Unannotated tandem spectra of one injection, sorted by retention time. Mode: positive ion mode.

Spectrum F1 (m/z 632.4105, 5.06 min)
m/z	Height
632.410	1.000
355.260	0.390
356.259	0.163
431.271	0.147
373.271	0.139
337.101	0.114
357.267	0.072
605.896	0.070
614.896	0.065
365.132	0.060

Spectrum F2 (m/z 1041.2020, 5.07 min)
m/z	Height
837.055	1.000
836.553	0.938
837.562	0.496
431.276	0.411
839.552	0.404
838.067	0.383
840.565	0.242
373.263	0.183
632.903	0.176
632.405	0.167

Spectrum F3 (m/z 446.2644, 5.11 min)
m/z	Height
140.104	1.000
124.071	0.865
253.186	0.503
429.233	0.226
145.098	0.123
125.078	0.114
141.106	0.111
315.227	0.087
172.119	0.081
209.163	0.078

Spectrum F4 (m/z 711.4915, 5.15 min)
m/z	Height
379.295	1.000
361.284	0.669
380.299	0.334
366.136	0.186
362.283	0.145
344.256	0.111
365.134	0.111
163.078	0.088
379.248	0.083
337.103	0.070

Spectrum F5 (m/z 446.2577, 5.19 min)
m/z	Height
138.088	1.000
251.170	0.469
207.145	0.369
122.055	0.199
215.021	0.188
112.072	0.151
88.016	0.144
240.103	0.141
307.228	0.141
147.117	0.131

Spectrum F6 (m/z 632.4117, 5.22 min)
m/z	Height
632.412	1.000
355.263	0.444
373.270	0.301
391.285	0.158
356.267	0.128
371.257	0.089
447.249	0.088
337.247	0.080
614.886	0.080
337.104	0.079

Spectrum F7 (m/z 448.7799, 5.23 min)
m/z	Height
447.241	1.000
355.259	0.812
431.275	0.476
429.231	0.380
432.274	0.265
446.781	0.236
410.256	0.231
446.277	0.216
373.273	0.210
337.250	0.127

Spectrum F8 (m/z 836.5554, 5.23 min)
m/z	Height
431.275	1.000
426.319	0.175
432.279	0.162
373.271	0.146
391.281	0.090
632.413	0.076
427.323	0.072
632.914	0.057
374.276	0.052
449.288	0.050

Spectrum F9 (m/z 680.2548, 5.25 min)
m/z	Height
365.134	1.000
337.103	0.540
366.136	0.217
338.104	0.094
367.137	0.025
243.094	0.023

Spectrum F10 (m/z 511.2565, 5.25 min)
m/z	Height
465.248	1.000
447.240	0.707
483.265	0.528
448.245	0.229
466.256	0.188
429.236	0.167
484.261	0.150
173.075	0.135
511.263	0.117
313.200	0.106

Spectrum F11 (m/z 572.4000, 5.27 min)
m/z	Height
131.066	1.000
365.134	0.219
337.105	0.214
282.112	0.114
209.115	0.108
253.127	0.108
356.258	0.102
505.343	0.081
175.124	0.079
317.216	0.078

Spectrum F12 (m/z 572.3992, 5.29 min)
m/z	Height
131.067	1.000
337.101	0.185
175.130	0.124
202.123	0.113
355.256	0.106
219.097	0.096
468.694	0.091
117.093	0.087
365.135	0.086
187.109	0.085

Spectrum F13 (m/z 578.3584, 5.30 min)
m/z	Height
505.334	1.000
578.358	0.676
506.339	0.256
263.157	0.046
507.342	0.037
505.247	0.036
337.102	0.032
212.105	0.032
297.195	0.027
310.175	0.027

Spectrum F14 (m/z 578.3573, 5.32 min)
m/z	Height
505.333	1.000
578.358	0.880
506.340	0.311
337.106	0.134
507.342	0.094
338.098	0.065
576.327	0.063
263.157	0.055
265.106	0.052
214.094	0.048

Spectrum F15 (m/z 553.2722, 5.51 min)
m/z	Height
455.311	1.000
456.317	0.407
337.099	0.361
473.309	0.201
149.094	0.151
437.209	0.147
455.358	0.142
535.240	0.138
474.324	0.135
447.250	0.126

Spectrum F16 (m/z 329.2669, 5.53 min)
m/z	Height
149.056	1.000
105.030	0.689
238.103	0.135
107.080	0.105
105.063	0.062
208.099	0.059
150.059	0.057
209.104	0.055
269.120	0.051
268.119	0.050

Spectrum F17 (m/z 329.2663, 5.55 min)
m/z	Height
149.056	1.000
105.029	0.647
238.110	0.111
208.096	0.085
216.111	0.064
109.093	0.053
120.079	0.052
149.096	0.052
275.134	0.052
95.079	0.051

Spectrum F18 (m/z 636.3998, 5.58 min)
m/z	Height
636.398	1.000
563.375	0.511
564.383	0.178
365.134	0.088
501.284	0.065
337.101	0.063
323.263	0.040
320.195	0.037
320.222	0.036
133.063	0.036

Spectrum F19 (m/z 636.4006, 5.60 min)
m/z	Height
636.399	1.000
563.378	0.832
337.102	0.246
564.381	0.195
365.134	0.129
634.330	0.107
319.181	0.094
321.204	0.073
320.196	0.068
428.054	0.064

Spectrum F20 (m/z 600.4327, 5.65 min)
m/z	Height
180.099	1.000
181.102	0.422
305.180	0.392
357.276	0.254
304.171	0.226
306.186	0.158
415.283	0.138
303.166	0.108
182.104	0.072
307.185	0.058

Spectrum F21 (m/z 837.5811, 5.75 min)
m/z	Height
445.290	1.000
415.279	0.672
413.264	0.568
446.293	0.241
414.267	0.215
416.283	0.140
369.276	0.071
463.301	0.063
837.570	0.057
387.286	0.055

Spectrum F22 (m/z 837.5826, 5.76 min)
m/z	Height
445.290	1.000
415.280	0.787
413.265	0.554
446.294	0.329
416.285	0.205
414.268	0.119
463.303	0.067
387.288	0.043
369.276	0.043
357.278	0.037

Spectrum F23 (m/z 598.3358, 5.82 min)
m/z	Height
162.051	1.000
208.056	0.445
190.046	0.398
180.101	0.234
163.055	0.117
355.264	0.100
207.134	0.077
338.252	0.071
337.099	0.069
159.111	0.067

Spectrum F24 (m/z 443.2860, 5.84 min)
m/z	Height
443.284	1.000
215.174	0.116
153.097	0.097
133.099	0.085
369.277	0.078
235.108	0.077
162.131	0.075
135.113	0.069
163.108	0.068
103.070	0.061

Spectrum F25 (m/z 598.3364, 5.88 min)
m/z	Height
162.051	1.000
208.058	0.589
190.047	0.504
209.063	0.166
180.100	0.109
191.049	0.100
355.253	0.090
366.132	0.072
285.195	0.065
319.235	0.063

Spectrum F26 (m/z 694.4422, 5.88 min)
m/z	Height
694.438	1.000
621.415	0.152
203.127	0.128
379.240	0.126
366.138	0.119
365.129	0.117
351.206	0.109
337.103	0.105
121.060	0.098
622.432	0.097

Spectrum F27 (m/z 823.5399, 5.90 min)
m/z	Height
823.537	1.000
805.527	0.218
397.308	0.133
449.254	0.118
806.525	0.099
357.280	0.093
333.233	0.090
413.240	0.088
821.511	0.087
807.530	0.081

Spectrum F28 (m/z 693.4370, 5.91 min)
m/z	Height
693.439	1.000
365.134	0.109
621.405	0.100
379.253	0.082
337.104	0.067
491.185	0.066
199.115	0.064
353.072	0.063
381.224	0.059
132.074	0.057

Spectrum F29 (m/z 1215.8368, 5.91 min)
m/z	Height
821.520	1.000
822.525	0.769
823.542	0.713
825.536	0.353
1215.819	0.270
824.537	0.242
819.520	0.179
337.093	0.135
825.469	0.133
827.438	0.132

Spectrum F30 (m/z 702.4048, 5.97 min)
m/z	Height
333.178	1.000
334.182	0.203
287.173	0.113
474.254	0.113
229.152	0.067
163.071	0.065
446.262	0.061
315.166	0.043
475.252	0.042
365.136	0.039

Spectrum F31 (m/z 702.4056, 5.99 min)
m/z	Height
333.179	1.000
334.182	0.169
474.257	0.118
287.174	0.086
163.073	0.066
365.136	0.052
587.338	0.048
335.184	0.043
315.172	0.038
361.171	0.035

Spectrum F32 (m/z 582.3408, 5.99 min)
m/z	Height
337.101	1.000
146.055	0.273
174.052	0.249
192.061	0.139
338.107	0.136
365.136	0.042
303.161	0.041
355.264	0.041
337.169	0.032
319.239	0.031

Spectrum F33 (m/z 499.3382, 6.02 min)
m/z	Height
499.337	1.000
479.306	0.110
308.191	0.105
121.055	0.104
461.289	0.101
187.051	0.086
481.321	0.085
278.144	0.080
473.705	0.078
166.082	0.078

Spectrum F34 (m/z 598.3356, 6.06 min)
m/z	Height
162.052	1.000
208.057	0.994
190.046	0.803
355.260	0.606
356.266	0.143
163.057	0.124
209.062	0.106
245.147	0.075
191.052	0.061
227.147	0.047

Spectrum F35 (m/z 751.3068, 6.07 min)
m/z	Height
437.192	1.000
438.195	0.261
439.202	0.035
337.114	0.023
335.222	0.022

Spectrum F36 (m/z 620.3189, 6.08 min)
m/z	Height
230.040	1.000
620.316	0.894
413.264	0.222
231.042	0.161
337.104	0.139
208.059	0.108
365.141	0.088
338.106	0.054
431.287	0.048
273.034	0.043

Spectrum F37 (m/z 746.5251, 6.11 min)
m/z	Height
131.066	1.000
746.524	0.147
189.107	0.146
175.127	0.129
117.085	0.122
437.190	0.115
103.069	0.089
247.150	0.089
132.069	0.086
355.272	0.085

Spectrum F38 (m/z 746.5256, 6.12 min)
m/z	Height
131.066	1.000
175.131	0.305
117.086	0.222
337.098	0.185
189.113	0.184
685.706	0.119
746.533	0.118
233.172	0.109
219.159	0.109
247.153	0.105

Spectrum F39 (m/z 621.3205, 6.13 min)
m/z	Height
230.040	1.000
413.262	0.328
621.323	0.271
414.268	0.117
231.046	0.093
337.101	0.055
431.270	0.046
365.136	0.033
277.212	0.031
338.108	0.030

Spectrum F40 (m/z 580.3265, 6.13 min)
m/z	Height
146.056	1.000
174.053	0.502
192.062	0.434
355.260	0.428
337.105	0.340
208.054	0.108
162.052	0.098
190.044	0.091
207.113	0.085
145.096	0.082

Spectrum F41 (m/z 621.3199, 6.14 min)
m/z	Height
230.040	1.000
621.320	0.230
413.267	0.212
231.044	0.149
305.213	0.069
232.046	0.057
230.080	0.046
337.099	0.045
277.211	0.039
307.143	0.039

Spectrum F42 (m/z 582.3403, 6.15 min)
m/z	Height
146.055	1.000
174.051	0.640
192.061	0.582
355.262	0.211
175.054	0.189
161.129	0.187
365.135	0.160
162.052	0.157
147.059	0.132
337.101	0.112

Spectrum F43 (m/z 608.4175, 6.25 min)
m/z	Height
357.276	1.000
358.278	0.290
608.414	0.196
449.251	0.082
467.264	0.079
412.270	0.078
421.269	0.054
403.263	0.051
599.410	0.050
412.772	0.042

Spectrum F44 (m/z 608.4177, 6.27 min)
m/z	Height
357.276	1.000
358.280	0.271
608.416	0.186
412.272	0.107
403.267	0.094
449.255	0.088
599.410	0.070
337.100	0.067
421.276	0.065
412.773	0.059

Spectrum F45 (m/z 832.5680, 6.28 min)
m/z	Height
440.275	1.000
299.255	0.551
422.264	0.293
441.280	0.221
300.259	0.104
357.278	0.057
379.221	0.054
442.284	0.043
423.270	0.040
268.264	0.033

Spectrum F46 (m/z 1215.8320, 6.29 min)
m/z	Height
823.535	1.000
824.542	0.667
821.527	0.252
431.251	0.204
822.528	0.156
825.549	0.116
805.547	0.082
823.452	0.055
826.576	0.049
440.268	0.043

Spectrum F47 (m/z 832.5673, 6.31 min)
m/z	Height
440.276	1.000
299.255	0.729
441.276	0.379
422.268	0.333
155.007	0.138
229.041	0.105
216.063	0.097
423.271	0.086
442.280	0.079
379.224	0.073

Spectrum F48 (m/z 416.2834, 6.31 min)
m/z	Height
414.265	1.000
416.282	0.749
413.258	0.467
397.304	0.203
185.132	0.195
135.114	0.186
249.185	0.169
306.215	0.148
209.131	0.135
149.129	0.127

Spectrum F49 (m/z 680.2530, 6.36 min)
m/z	Height
365.134	1.000
337.102	0.575
366.135	0.254
367.242	0.106
338.106	0.099
214.118	0.029
157.096	0.028
367.137	0.027
155.078	0.026

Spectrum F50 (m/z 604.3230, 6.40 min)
m/z	Height
604.324	1.000
214.044	0.986
413.264	0.381
337.101	0.251
414.266	0.128
215.048	0.076
192.064	0.074
146.054	0.063
431.270	0.058
175.053	0.051

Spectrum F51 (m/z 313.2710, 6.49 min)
m/z	Height
105.029	1.000
149.056	0.994
93.065	0.231
109.097	0.166
117.066	0.114
238.038	0.113
149.088	0.108
81.066	0.093
248.019	0.092
183.112	0.078

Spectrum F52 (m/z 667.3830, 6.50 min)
m/z	Height
337.102	1.000
353.263	0.578
338.107	0.158
354.268	0.073
351.254	0.027
339.107	0.023

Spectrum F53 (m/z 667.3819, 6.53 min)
m/z	Height
337.103	1.000
353.262	0.538
338.106	0.283
354.267	0.084
339.107	0.042
351.256	0.029
353.082	0.027
349.231	0.026
365.130	0.025
515.319	0.021

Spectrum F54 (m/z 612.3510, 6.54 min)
m/z	Height
162.051	1.000
208.057	0.569
190.047	0.474
371.291	0.412
161.127	0.195
372.296	0.145
163.056	0.121
209.059	0.091
235.166	0.089
245.150	0.083

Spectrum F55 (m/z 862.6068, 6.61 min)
m/z	Height
131.066	1.000
862.599	0.196
233.168	0.174
117.085	0.165
157.118	0.126
189.109	0.125
247.153	0.125
305.192	0.122
454.293	0.122
709.999	0.104

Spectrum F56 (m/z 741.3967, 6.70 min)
m/z	Height
337.103	1.000
338.107	0.164
427.280	0.102
428.279	0.020

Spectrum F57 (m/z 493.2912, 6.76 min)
m/z	Height
184.069	1.000
155.007	0.293
104.102	0.191
313.280	0.084
173.019	0.073
156.009	0.058
124.994	0.057
95.081	0.046
105.065	0.044
163.014	0.041

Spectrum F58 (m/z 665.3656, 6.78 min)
m/z	Height
351.249	1.000
337.102	0.318
352.252	0.187
338.106	0.071
353.267	0.052
349.234	0.045
353.073	0.030

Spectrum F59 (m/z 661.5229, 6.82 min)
m/z	Height
279.229	1.000
337.106	0.463
351.249	0.369
297.240	0.223
280.232	0.191
261.218	0.190
243.209	0.140
347.217	0.138
123.116	0.114
365.136	0.092

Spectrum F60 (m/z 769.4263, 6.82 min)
m/z	Height
365.133	1.000
366.139	0.244
337.103	0.108
445.229	0.038
766.431	0.033
438.302	0.033
283.124	0.030
483.223	0.029
485.305	0.029
750.488	0.029

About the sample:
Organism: Mus musculus
Instrument: maXis
Preparation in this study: Feces extracted overnight in 70:30 methanol-water, homogenized; C18 HPLC or UPLC with water-acetonitrile 0.1% formic acid gradient; Bruker maXis qTOF, positive-ion data-dependent MS/MS.
Material: feces
Strain: C57BL/6NHsd
Study: Letrozole Treated Mice Fecal Metabolome
Accession: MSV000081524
